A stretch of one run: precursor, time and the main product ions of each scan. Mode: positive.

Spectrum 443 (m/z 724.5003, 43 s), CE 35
492.773(1000);260.739(935)
168.156(860);87.045(902)
84.951(856)

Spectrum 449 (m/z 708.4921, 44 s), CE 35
708.500(1000);663.458(717)
607.398(419);551.336(358)
495.272(782);439.662(120)
439.206(275);383.144(330)
245.876(117);211.969(129)
195.134(124);134.967(112)
133.087(262);89.060(365)

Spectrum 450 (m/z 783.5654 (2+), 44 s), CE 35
1522.053(681);1076.520(381)
820.112(391);315.696(316)
308.795(302);308.685(381)
290.487(332);269.718(307)
258.456(327);253.686(295)
221.494(335);218.704(330)
214.478(305);206.370(309)
201.561(381);195.405(282)
189.418(267);181.611(292)
173.464(1000);173.455(891)
156.176(318);155.747(255)
145.026(224);136.036(254)

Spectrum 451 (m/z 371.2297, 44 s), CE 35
302.214(426);268.264(439)
147.066(852);139.982(406)
129.054(500);101.060(1000)
93.861(398);89.060(564)

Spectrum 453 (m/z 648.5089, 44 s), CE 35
605.277(933);512.397(971)
370.458(971);328.888(855)
308.147(770);255.096(831)
162.974(818);148.097(1000)

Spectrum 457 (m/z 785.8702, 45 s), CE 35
742.374(966);427.744(1000)
343.814(827);162.090(858)
138.915(727);132.107(718)
109.950(521);94.921(408)

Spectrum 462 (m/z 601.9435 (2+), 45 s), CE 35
1132.222(221);996.086(236)
791.701(219);417.264(363)
416.259(248);342.585(197)
313.832(192);289.128(173)
260.831(214);244.596(181)
221.140(206);199.153(160)
192.389(177);177.112(212)
173.659(191);173.466(551)
173.456(934);164.887(199)
155.705(160);154.179(161)
141.537(159);138.044(143)
134.089(187);133.086(1000)
131.200(149);119.850(157)
115.443(117)

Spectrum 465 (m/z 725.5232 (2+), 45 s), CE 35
1125.820(209);945.053(193)
913.336(186);472.825(171)
362.723(186);306.236(156)
269.297(147);221.140(255)
218.037(135);202.780(130)
192.170(163);184.893(129)
184.857(126);180.193(136)
179.129(141);177.113(272)
174.965(153);173.465(999)
173.455(1000);161.775(135)
134.488(114);134.090(128)
133.086(678);126.054(137)
125.781(118)

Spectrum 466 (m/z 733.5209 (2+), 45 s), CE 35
561.755(90);512.531(86)
393.256(87);327.113(83)
214.021(108);203.602(73)
192.812(74);181.748(76)
177.112(151);173.467(157)
173.458(1000);155.674(67)
155.611(84);154.041(70)
139.125(60);134.573(61)
134.090(70);133.086(360)

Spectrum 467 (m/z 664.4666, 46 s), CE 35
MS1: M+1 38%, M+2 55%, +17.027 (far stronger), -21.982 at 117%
664.467(1000);647.441(325)
608.395(250);552.331(188)
496.272(136);440.207(219)
439.205(141);401.055(121)
383.141(140);333.930(127)
277.217(283);227.202(132)
133.086(151);125.864(114)
120.118(120);89.060(228)

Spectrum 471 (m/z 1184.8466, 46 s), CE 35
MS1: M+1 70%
1093.832(919);887.549(974)
848.412(1000);520.849(876)
361.955(874);330.984(830)
183.836(721);180.814(747)

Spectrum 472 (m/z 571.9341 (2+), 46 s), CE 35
978.955(128);737.625(127)
555.438(382);373.237(157)
372.234(161);368.825(233)
311.481(117);308.591(104)
290.883(100);221.138(118)
218.428(107);191.934(109)
178.115(104);177.112(276)
173.462(1000);173.453(148)
165.622(119);143.092(80)
134.089(192);133.739(87)
133.086(494);122.188(72)
110.128(71)

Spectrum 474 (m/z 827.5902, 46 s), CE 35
658.871(1000);309.241(739)
307.827(844);279.747(843)
273.786(902);234.119(794)
155.098(655);116.087(551)
115.935(509)

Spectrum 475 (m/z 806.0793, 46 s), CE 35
700.179(749);534.007(541)
409.982(588);338.332(496)
133.086(1000);104.110(311)
101.036(256);94.959(281)
89.060(953);87.952(259)

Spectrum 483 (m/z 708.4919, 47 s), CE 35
708.502(766);691.468(245)
663.461(1000);619.431(102)
607.397(600);596.671(123)
572.788(129);565.064(108)
551.334(383);495.273(724)
440.108(111);439.209(452)
395.326(115);388.783(113)
383.146(269);359.251(105)
340.703(117);327.080(176)
323.906(126);316.807(100)
290.861(125);254.142(100)
233.890(103);216.991(99)
150.193(104);133.087(217)
127.867(112);127.861(95)
89.060(205)

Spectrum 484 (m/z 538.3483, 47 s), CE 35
351.154(509);283.263(956)
133.086(771);120.919(438)
89.060(1000)

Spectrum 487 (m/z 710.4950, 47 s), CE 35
618.257(395);444.412(387)
399.237(372);313.372(428)
157.991(330);139.826(386)
139.092(351);133.087(727)
89.060(1000)

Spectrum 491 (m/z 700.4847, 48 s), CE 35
620.102(224);528.833(227)
270.191(232);228.947(213)
177.114(292);140.181(247)
133.087(751);89.060(1000)

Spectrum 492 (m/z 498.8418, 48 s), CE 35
423.812(333);362.867(726)
349.332(322);345.246(308)
307.972(325);294.879(958)
283.176(367);264.969(305)
224.230(299);192.164(314)
177.112(293);164.921(644)
156.119(306);133.086(469)
118.984(259);90.011(287)
89.060(1000)

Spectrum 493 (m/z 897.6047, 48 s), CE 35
897.596(1000);830.788(520)
598.593(583);412.408(482)
410.389(454);343.277(568)
327.821(492);225.129(562)
201.138(481);199.816(480)
156.143(384);152.137(429)
135.844(427);135.087(378)
100.889(289);97.878(259)

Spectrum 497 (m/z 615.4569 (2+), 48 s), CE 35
942.851(109);853.182(106)
656.778(99);639.670(93)
377.646(104);370.669(106)
369.853(91);361.652(92)
195.671(94);191.260(82)
191.249(98);173.466(581)
173.456(1000);165.121(89)
133.086(220);132.153(74)
129.276(81)

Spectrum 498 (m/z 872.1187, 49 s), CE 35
704.325(819);503.108(776)
497.267(827);449.313(1000)
349.753(785);331.752(752)
310.974(792);257.145(881)
163.144(705);157.167(671)
112.083(528);95.099(396)

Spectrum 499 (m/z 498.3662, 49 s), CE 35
452.787(390);410.362(325)
362.866(350);243.124(321)
164.921(532);160.057(299)
133.086(460);112.021(299)
110.035(256);92.047(295)
89.060(1000);86.006(375)
72.073(279);69.102(357)

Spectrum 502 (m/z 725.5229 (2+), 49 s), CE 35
1407.803(181);1118.153(170)
828.687(175);750.537(165)
695.607(145);667.401(136)
610.845(158);591.873(159)
569.042(141);453.387(141)
402.892(133);401.491(162)
381.081(142);380.910(142)
291.611(146);273.359(123)
242.053(138);221.138(198)
213.645(135);213.081(133)
180.659(116);177.113(522)
173.465(904);173.455(934)
165.789(129);145.624(124)
143.249(110);142.267(103)
134.718(110);133.086(1000)
132.267(100);130.871(116)

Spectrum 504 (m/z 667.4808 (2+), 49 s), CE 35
739.563(84);669.415(103)
606.960(80);297.726(78)
218.952(74);192.154(88)
188.099(70);177.113(160)
173.458(1000);140.909(53)
133.086(183);119.818(59)

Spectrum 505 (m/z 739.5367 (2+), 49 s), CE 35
1063.934(240);451.822(161)
437.869(168);407.317(181)
379.211(167);334.015(148)
316.096(170);286.416(141)
180.281(141);173.457(1000)
172.401(139);161.288(136)
147.383(185);147.373(156)
147.363(303);147.354(372)
147.344(202);147.333(122)
145.150(114)

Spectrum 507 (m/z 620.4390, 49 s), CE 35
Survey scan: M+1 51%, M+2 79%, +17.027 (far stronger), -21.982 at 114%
620.443(1000);614.470(125)
603.412(396);277.217(361)
251.217(142);233.190(208)
224.144(120);179.196(137)
144.860(129);133.086(314)
121.065(188);119.863(156)
89.060(413)

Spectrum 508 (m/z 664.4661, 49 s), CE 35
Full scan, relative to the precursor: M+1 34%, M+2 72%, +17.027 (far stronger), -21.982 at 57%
664.467(1000);647.440(270)
608.397(113);535.314(83)
497.266(84);496.270(121)
495.266(85);440.209(181)
368.134(89);277.217(169)
233.192(110);216.950(87)
133.086(215);116.105(81)
109.108(80);89.060(267)
87.044(94)

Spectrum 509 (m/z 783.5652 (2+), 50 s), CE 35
1522.067(105);998.857(88)
913.251(89);833.527(107)
733.701(87);594.175(103)
588.320(90);362.596(74)
230.162(90);193.728(68)
188.309(74);179.059(76)
173.463(1000);173.454(287)
171.529(68);153.319(67)
151.147(66);143.349(61)
133.086(79)

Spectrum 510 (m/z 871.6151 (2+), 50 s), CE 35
1613.892(183);1057.970(156)
501.412(187);485.042(170)
372.282(132);325.188(145)
311.507(146);274.369(124)
241.847(144);237.335(129)
173.465(983);173.455(1000)
172.676(131)

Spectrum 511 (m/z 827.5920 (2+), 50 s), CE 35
1452.209(218);1288.994(213)
983.873(200);895.743(192)
853.945(193);845.907(194)
794.207(208);425.686(193)
371.649(200);366.206(182)
173.466(313);173.457(1000)
165.777(141);152.595(150)
147.383(176);147.374(190)
147.364(517);147.353(495)
147.343(229);147.333(157)
147.324(148);147.307(148)

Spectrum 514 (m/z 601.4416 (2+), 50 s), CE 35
733.062(114);727.243(119)
496.334(112);340.549(109)
289.834(106);277.201(105)
195.003(114);181.438(98)
178.116(112);177.112(153)
173.467(210);173.457(1000)
167.667(84);159.727(90)
134.669(72);134.089(97)
133.086(513);128.132(71)
118.995(82);118.285(84)
116.677(76)

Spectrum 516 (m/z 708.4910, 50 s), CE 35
691.472(322);677.907(183)
663.461(667);607.399(607)
551.336(529);550.169(190)
495.273(1000);461.564(178)
439.209(648);397.887(158)
383.145(397);325.728(180)
301.243(166);277.219(186)
227.202(288);184.005(173)
174.041(156);156.836(160)
141.017(154);133.087(324)
94.084(168);89.061(222)
86.922(158)

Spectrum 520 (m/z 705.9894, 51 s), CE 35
507.076(412);501.424(422)
135.954(361);133.087(1000)
89.060(609);83.074(400)

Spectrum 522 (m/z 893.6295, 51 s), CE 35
647.805(842);536.113(1000)
415.210(865);310.931(937)
127.009(655);94.125(470)

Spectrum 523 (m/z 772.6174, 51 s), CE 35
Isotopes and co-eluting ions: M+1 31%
731.199(590);570.816(633)
142.858(404);133.086(1000)
89.060(329);87.044(378)

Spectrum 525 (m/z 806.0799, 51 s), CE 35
654.403(548);434.399(434)
381.974(548);271.895(449)
257.235(453);236.897(433)
225.195(448);151.079(421)
133.086(648);128.990(325)
115.995(336);115.854(322)
89.060(1000)

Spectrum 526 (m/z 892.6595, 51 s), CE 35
295.866(744);266.268(764)
241.218(1000);167.068(673)
166.846(640);136.852(541)
99.943(413);97.872(426)

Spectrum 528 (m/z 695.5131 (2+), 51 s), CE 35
1345.951(102);1267.024(93)
532.626(89);507.188(97)
266.304(93);207.211(78)
205.873(82);177.113(70)
173.464(1000);173.454(473)
171.139(68);167.929(67)
134.630(71);133.086(103)
129.818(68)

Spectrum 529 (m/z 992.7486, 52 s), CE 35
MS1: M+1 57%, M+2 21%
742.615(808);643.023(941)
632.654(887);563.763(821)
440.941(771);346.683(646)
214.958(1000);192.888(599)
167.186(613);166.061(770)
139.968(583);124.904(443)

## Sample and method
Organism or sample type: Homo sapiens
Mass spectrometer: Obitrap ID-X Tribrid
Method: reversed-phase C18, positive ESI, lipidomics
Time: 2-10 days (fresh, pre-placement)
Material: tibial bone
Clinical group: deceased body donor
Decomposition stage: Fresh
Title: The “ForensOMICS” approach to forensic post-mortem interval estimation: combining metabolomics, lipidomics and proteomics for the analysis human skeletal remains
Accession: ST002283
